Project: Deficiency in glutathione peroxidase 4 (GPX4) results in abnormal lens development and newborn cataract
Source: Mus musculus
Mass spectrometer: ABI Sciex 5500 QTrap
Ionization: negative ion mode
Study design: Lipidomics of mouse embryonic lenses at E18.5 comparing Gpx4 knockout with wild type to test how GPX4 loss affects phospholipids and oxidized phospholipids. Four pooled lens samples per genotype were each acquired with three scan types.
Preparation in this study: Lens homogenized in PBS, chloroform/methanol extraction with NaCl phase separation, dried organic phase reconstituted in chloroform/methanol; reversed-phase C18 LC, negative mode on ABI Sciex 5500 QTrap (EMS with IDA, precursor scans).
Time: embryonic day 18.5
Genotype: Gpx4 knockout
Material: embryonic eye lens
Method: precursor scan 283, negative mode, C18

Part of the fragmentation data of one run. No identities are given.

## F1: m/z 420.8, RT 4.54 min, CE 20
5–20 %:
159.1	229.0	257.0	293.0	297.0	302.0	313.1	321.0	333.0	337.0	343.1	352.9	383.1	403.1
20–50 %:
301.2	317.0	341.0	361.0	381.0	400.9
> 50 %:
420.9	421.1

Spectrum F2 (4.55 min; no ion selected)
20–50 %:
456.3	480.2
> 50 %:
540.2	561.4	571.1

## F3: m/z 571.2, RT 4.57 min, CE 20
5–20 %:
327.1	334.0	343.0	363.1	380.9	410.9	414.9	430.9	466.9	490.9
20–50 %:
341.0	347.0	353.0	365.0	367.1	387.0	440.9	470.9
> 50 %:
511.0	530.9	550.9	570.9

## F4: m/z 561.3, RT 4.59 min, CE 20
20–50 %:
303.1	347.0	353.0	354.9	357.5	371.0	411.9	414.9	427.0	543.1
> 50 %:
337.0	357.0	373.1	377.0	417.0	421.0	460.9	480.9	500.9	515.2	520.9	540.9

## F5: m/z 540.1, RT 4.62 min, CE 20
≤ 5 %:
224.1	242.1	303.0	439.9	480.8	540.1	540.4
20–50 %:
480.2
> 50 %:
255.2

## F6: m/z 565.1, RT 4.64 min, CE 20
5–20 %:
313.0	315.1	321.0	325.0	337.0	341.0	354.9	361.0	377.0	405.0	415.0
20–50 %:
353.0	381.0	420.9	440.9	444.9	484.9	504.9	524.9	544.9
> 50 %:
400.9	564.9

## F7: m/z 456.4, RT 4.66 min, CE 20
5–20 %:
309.0	410.3	438.9
20–50 %:
172.1	292.0	307.0	311.9	313.0	332.0	337.0	353.0	369.0	373.0	373.9	390.9	392.9	416.0	435.9	436.9
> 50 %:
396.9	416.9	456.2

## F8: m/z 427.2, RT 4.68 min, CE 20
≤ 5 %:
234.9	283.0	301.0	305.0	319.0	321.0	338.9	341.0	343.0	359.0	363.0	409.0
5–20 %:
299.1	303.0	307.0	323.0	327.0	347.0	367.0	387.0
20–50 %:
406.9
> 50 %:
426.9

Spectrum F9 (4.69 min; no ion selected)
> 50 %:
480.2	490.1

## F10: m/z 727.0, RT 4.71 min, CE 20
20–50 %:
299.2	412.9	414.8	419.0	425.2	453.0	462.9	473.5	483.0	500.9	502.9	511.1	522.9	542.9	547.0	606.9	626.9	686.9	706.8
> 50 %:
473.2	646.9	726.9

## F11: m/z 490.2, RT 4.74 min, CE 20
5–20 %:
172.1	173.0	255.6	317.1	326.0	342.0	343.9	346.0	366.0	370.0	381.9	382.9	410.0	429.9	450.0	458.2
20–50 %:
283.1	284.1	470.0	489.9
> 50 %:
255.2	490.2

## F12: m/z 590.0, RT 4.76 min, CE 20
5–20 %:
273.1	331.0	374.0	385.8	402.0	420.9	426.0	432.0	466.0	570.1
20–50 %:
200.2	257.3	373.2	380.0	417.2	463.9	489.9	510.0	549.9
> 50 %:
305.2	474.2	589.9

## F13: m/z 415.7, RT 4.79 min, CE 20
≤ 5 %:
252.0	268.0	271.0	312.0	328.1	398.1
5–20 %:
129.1	272.0	308.1	316.1	320.2	326.0	330.0	336.0	348.0	356.0	370.2	372.1	375.9	388.0
20–50 %:
395.9
> 50 %:
416.0

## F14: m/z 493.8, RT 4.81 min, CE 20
5–20 %:
237.0	309.1	311.9	321.2	326.0	330.0	336.9	345.0	349.0	352.0	370.0	373.9	393.9	406.0	413.9	434.0	448.2	453.9
20–50 %:
474.0	493.9
> 50 %:
166.0	494.2

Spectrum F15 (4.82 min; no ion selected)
≤ 5 %:
449.5	465.4	662.3
5–20 %:
479.9	517.7
> 50 %:
489.4

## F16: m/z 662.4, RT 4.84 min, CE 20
≤ 5 %:
329.0	362.9	388.0	429.1	458.9	476.9	478.9	601.9
5–20 %:
376.9	438.9	457.1	474.2	475.2	495.0	543.0	582.9	603.0	622.9	642.8	645.0
> 50 %:
283.1	489.2

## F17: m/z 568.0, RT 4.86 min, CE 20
≤ 5 %:
421.9	428.0
5–20 %:
282.2	283.7	312.3	352.1	355.1	362.0	363.9	378.0	402.0	444.0	467.9	487.9	504.2	528.0	547.9	567.8
20–50 %:
281.2	508.3	568.2
> 50 %:
283.3

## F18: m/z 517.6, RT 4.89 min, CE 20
5–20 %:
172.1	215.1	300.2	302.0	312.0	314.0	315.1	320.0	332.1	370.0	398.0	436.9	437.9	457.9	471.2	477.9	497.9
20–50 %:
281.2	282.2
> 50 %:
299.2	517.2	517.9

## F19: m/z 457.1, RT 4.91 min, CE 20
5–20 %:
269.0	305.0	329.0	331.0	348.9	369.3	373.0
20–50 %:
195.1	299.2	301.0	309.0	313.0	333.0	337.1	421.2
> 50 %:
356.9	377.0	396.9	416.9	436.9	456.9	457.2

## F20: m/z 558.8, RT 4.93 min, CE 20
20–50 %:
299.2	307.1	335.0	341.0	346.9	354.9	371.0	378.9	391.0	392.9	406.9	414.9	419.0	432.9	434.9	439.0	518.9	538.9
> 50 %:
374.9	395.0	498.9	558.9

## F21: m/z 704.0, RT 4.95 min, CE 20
20–50 %:
298.1	300.3	312.3	326.3	338.1	349.4	357.4	366.9	385.9	387.0	404.2	415.9	489.2	559.9	584.0	623.9	643.9	658.2
> 50 %:
299.1	341.0	703.9	704.3

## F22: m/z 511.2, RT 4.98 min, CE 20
5–20 %:
299.0	301.0	307.0	351.0	365.0	371.0	384.9	402.9	407.0	511.4
20–50 %:
327.0	347.0	367.0	386.9	390.9	410.9	431.0	450.9	465.2	470.9	491.0
> 50 %:
510.9

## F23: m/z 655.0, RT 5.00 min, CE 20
5–20 %:
299.3	307.0	337.0	363.0	377.3	401.0	403.0	410.9	422.9	449.2	451.0	455.0	471.0	491.0	535.0	614.9	634.9
20–50 %:
347.2	395.2	654.9
> 50 %:
437.2	655.3

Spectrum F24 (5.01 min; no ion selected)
5–20 %:
427.5	472.3	499.4
> 50 %:
489.2

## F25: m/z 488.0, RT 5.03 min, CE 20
5–20 %:
166.1	187.3	197.1	302.1	340.2	380.0	384.0	387.9	402.0	419.9	427.9	440.0	442.0
20–50 %:
186.1	324.0	343.9	407.9	468.0
> 50 %:
304.1	447.9	488.0	488.3

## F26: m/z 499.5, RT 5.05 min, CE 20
≤ 5 %:
141.2	263.1	301.1	313.0	325.2	327.1	329.9	335.0	353.3	355.0	378.9	400.0	405.1	440.0	458.9
5–20 %:
243.0	299.6	326.2	418.9	453.3	499.3
> 50 %:
299.2

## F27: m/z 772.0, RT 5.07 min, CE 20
5–20 %:
369.9	436.0	441.9	483.9	545.9	567.9	692.0
20–50 %:
299.2	300.1	367.0	474.2	488.0	572.0	587.9	591.9	612.1	619.7	731.9	751.9
> 50 %:
172.1	341.0	772.0

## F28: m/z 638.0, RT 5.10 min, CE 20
5–20 %:
473.9	498.1
20–50 %:
300.1	317.1	358.8	376.0	396.0	454.0	465.3	471.9	506.8	517.8	530.0	577.9	592.0	598.2	617.8
> 50 %:
299.2	432.1	469.9	637.9	638.3

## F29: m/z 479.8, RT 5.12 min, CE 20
≤ 5 %:
153.1	282.5	300.9	330.2	334.0	336.0	352.1	356.0	360.1	440.0
5–20 %:
224.1	282.2	283.3	299.7	377.0	379.9	419.9	459.9
> 50 %:
255.3	299.2	300.2	480.1

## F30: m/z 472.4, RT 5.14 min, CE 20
≤ 5 %:
156.3	157.1	172.5	299.2	433.0	472.2
5–20 %:
156.1
> 50 %:
172.1

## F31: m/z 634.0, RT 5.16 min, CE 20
5–20 %:
336.9	405.9	463.9
20–50 %:
172.1	299.0	299.2	317.0	334.1	350.0	421.9	428.1	430.0	530.0	593.9	613.9	634.0
> 50 %:
302.0	312.2	367.0	454.0	574.0	634.3

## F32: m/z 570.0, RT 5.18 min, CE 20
5–20 %:
284.2	310.1	311.2	340.2	342.9	346.0	354.2	372.0	385.9	403.2	426.0	429.9	445.9	489.9	506.1	509.9	524.2
20–50 %:
366.0	397.1	529.9	549.9
> 50 %:
570.2

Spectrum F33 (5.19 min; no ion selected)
≤ 5 %:
455.3	568.2
5–20 %:
405.4	426.8	583.4	662.7
> 50 %:
480.0	489.0

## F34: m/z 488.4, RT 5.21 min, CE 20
5–20 %:
187.2	299.3	315.1	320.0	324.0	344.0	345.0	363.0	364.0	387.0	397.1	399.1	400.9	409.1	428.9	442.1	448.9	467.9	468.9	488.5
20–50 %:
304.0
> 50 %:
488.2

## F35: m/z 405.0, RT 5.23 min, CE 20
≤ 5 %:
305.0	319.0	337.0
5–20 %:
172.1	186.1	207.1	241.0	249.2	261.0	275.0	281.0	299.1	305.2	325.0	345.0	359.1	361.2	364.9	387.2
20–50 %:
317.0	384.9
> 50 %:
405.1

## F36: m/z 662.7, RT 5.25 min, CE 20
5–20 %:
313.0	317.0	349.0	350.9	381.0	385.1	407.0	417.0	427.0	452.9	457.0	459.0	478.9	495.0	518.9	543.0	562.9	622.9	642.9
20–50 %:
439.0	662.9
> 50 %:
283.1

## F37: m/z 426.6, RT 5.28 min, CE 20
≤ 5 %:
255.1
5–20 %:
283.0	299.1	301.0	303.0	305.0	323.0	325.0	327.1	342.9	345.0	347.0	359.0	361.0	362.9	386.9	389.0	409.0	426.2
20–50 %:
366.9	406.9
> 50 %:
426.9

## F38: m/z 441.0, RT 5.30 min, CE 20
≤ 5 %:
252.9	255.0	333.1
5–20 %:
153.0	299.0	313.2	315.0	321.0	336.9	341.0	345.1	353.0	355.0	357.0	373.0	377.0	380.9	420.9
20–50 %:
317.0	361.0	400.9
> 50 %:
440.9

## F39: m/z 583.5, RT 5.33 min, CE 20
≤ 5 %:
336.0	353.0	360.0	403.1	418.9	459.9	462.9	524.0	543.9
5–20 %:
119.0	352.1	378.9	400.0	417.1	420.0	439.9	484.0	498.0	537.3	563.2	563.9
> 50 %:
583.2

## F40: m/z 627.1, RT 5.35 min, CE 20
5–20 %:
467.0
20–50 %:
339.0	340.9	378.9	380.1	382.9	403.0	422.9	424.9	442.9	447.1	462.9	482.9	502.9	506.9	526.9	547.0	566.8	567.0	606.9
> 50 %:
586.9	626.9

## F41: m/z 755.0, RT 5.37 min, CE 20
20–50 %:
335.0	432.9	439.1	442.9	452.9	465.0	470.8	478.9	488.9	491.0	510.9	533.0	551.0	614.8	624.9	674.9	734.9
> 50 %:
535.1	570.9	574.9	714.9	754.9

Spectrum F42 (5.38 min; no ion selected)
≤ 5 %:
409.6	497.5	540.8	568.8	598.3	662.8
5–20 %:
456.3	480.4
> 50 %:
489.2

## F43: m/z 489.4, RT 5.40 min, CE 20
≤ 5 %:
267.1	325.0	358.9	409.0	428.9	448.9	469.0
5–20 %:
489.1
> 50 %:
283.1

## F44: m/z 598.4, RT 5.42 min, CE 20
5–20 %:
319.1	323.0	415.0	441.2	453.0
20–50 %:
306.1	329.0	349.0	351.0	387.0	388.9	434.9	459.0	478.9	498.8	519.0	538.9	558.9	578.9	580.9
> 50 %:
455.0	598.1

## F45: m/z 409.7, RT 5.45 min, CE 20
5–20 %:
145.0	151.1	153.1	214.6	219.1	237.1	304.6	305.0	313.1	314.0	314.3	321.9	329.9	342.0	350.0	366.6
20–50 %:
214.1	306.0	369.9	390.0
> 50 %:
131.0	409.9

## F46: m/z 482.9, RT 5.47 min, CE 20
20–50 %:
299.0	310.1	317.1	321.0	335.0	340.9	343.0	363.0	377.0	378.9	383.0	399.0	402.9	436.9	483.1
> 50 %:
319.0	339.0	359.0	422.9	442.9	462.9	482.9

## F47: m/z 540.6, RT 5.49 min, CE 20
5–20 %:
312.9	317.0	333.0	337.0	377.0	392.9	394.9	397.0	413.0	416.9	420.9	436.9	440.9	480.9	500.9	540.3
20–50 %:
357.0	460.9	480.2	520.9
> 50 %:
255.2	540.9

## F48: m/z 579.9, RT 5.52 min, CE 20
5–20 %:
324.0	352.1	358.0	365.1	433.9	535.9
20–50 %:
303.0	316.0	356.0	376.0	396.0	436.0	456.0	473.9	479.9	499.9	520.0	559.9
> 50 %:
415.9	539.9	579.9	580.2

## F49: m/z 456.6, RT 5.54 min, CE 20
5–20 %:
309.0	316.9	323.1	325.1	331.0	333.0	336.9	351.0	353.0	357.0	369.0	374.9	377.1	438.9	456.4
20–50 %:
313.0	376.9	396.9	416.9	436.9
> 50 %:
284.3	457.0

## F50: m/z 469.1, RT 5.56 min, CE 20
5–20 %:
254.9	265.0	297.1	299.1	302.9	343.0	349.0	365.0	381.0	385.0	400.9
20–50 %:
329.0	344.9	369.0	408.9	428.9	448.9	469.2
> 50 %:
305.0	325.0	389.0	469.0

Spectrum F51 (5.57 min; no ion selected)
5–20 %:
456.7	479.9	498.7
20–50 %:
406.0	447.0	568.2
> 50 %:
489.0

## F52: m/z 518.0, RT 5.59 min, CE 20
5–20 %:
330.0	373.9	392.0	414.0	429.9	433.9	499.9
20–50 %:
281.2	283.2	314.0	317.0	334.0	358.1	397.9	417.9	418.6	437.9	457.9	477.9	497.9
> 50 %:
172.1	517.9

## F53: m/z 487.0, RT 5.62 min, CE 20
5–20 %:
299.0	317.0	319.0	339.0	341.0	347.0	359.0	361.0	365.0	366.9	381.0	382.9	387.0
20–50 %:
303.0	343.0	363.0	406.9	426.9	446.9	466.9
> 50 %:
323.0	486.9

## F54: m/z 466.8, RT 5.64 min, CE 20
5–20 %:
301.0	303.0	317.0	319.0	337.0	338.9	341.0	343.0	347.0	361.0	363.0	367.0	370.9	379.0	402.9
20–50 %:
323.0	362.0	387.0	406.9	426.9	446.9
> 50 %:
466.9

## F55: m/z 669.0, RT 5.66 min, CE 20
20–50 %:
299.0	351.0	360.9	365.0	385.0	417.0	421.0	425.0	444.9	451.1	464.9	485.0	504.9	520.8	524.9	568.9	584.9	588.9	608.9	628.9
> 50 %:
544.9	668.9

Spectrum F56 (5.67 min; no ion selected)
5–20 %:
452.5
20–50 %:
456.3	480.2	489.1	497.6	508.2	519.6	569.0
> 50 %:
473.0

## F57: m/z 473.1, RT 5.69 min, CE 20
≤ 5 %:
301.0	307.0	309.0	317.0	321.1	325.0	333.0	344.9	349.0	353.0	364.9	369.0	373.0	385.0	393.0	412.9	426.9	432.9	452.9	472.9
5–20 %:
329.0
> 50 %:
473.2

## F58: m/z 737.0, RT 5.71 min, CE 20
20–50 %:
301.0	331.1	333.1	399.0	408.9	442.9	459.0	470.9	489.0	492.9	506.9	532.9	552.9	590.9	633.1	637.0	677.0	737.2
> 50 %:
395.0	512.9	656.9	736.9

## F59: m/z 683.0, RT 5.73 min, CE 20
5–20 %:
323.0	353.0
20–50 %:
349.0	368.9	393.0	430.9	440.9	444.9	452.9	467.0	470.9	479.0	503.0	519.0	602.9	622.9	662.9
> 50 %:
458.9	498.9	522.9	559.0	682.9

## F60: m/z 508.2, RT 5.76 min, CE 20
≤ 5 %:
172.1	224.1	255.0	318.0	348.0	354.0	363.9	368.0	383.9	398.8	427.9
5–20 %:
211.0	231.0	283.8	344.0	388.0	447.9	467.8	487.9
20–50 %:
508.0	508.2
> 50 %:
283.3
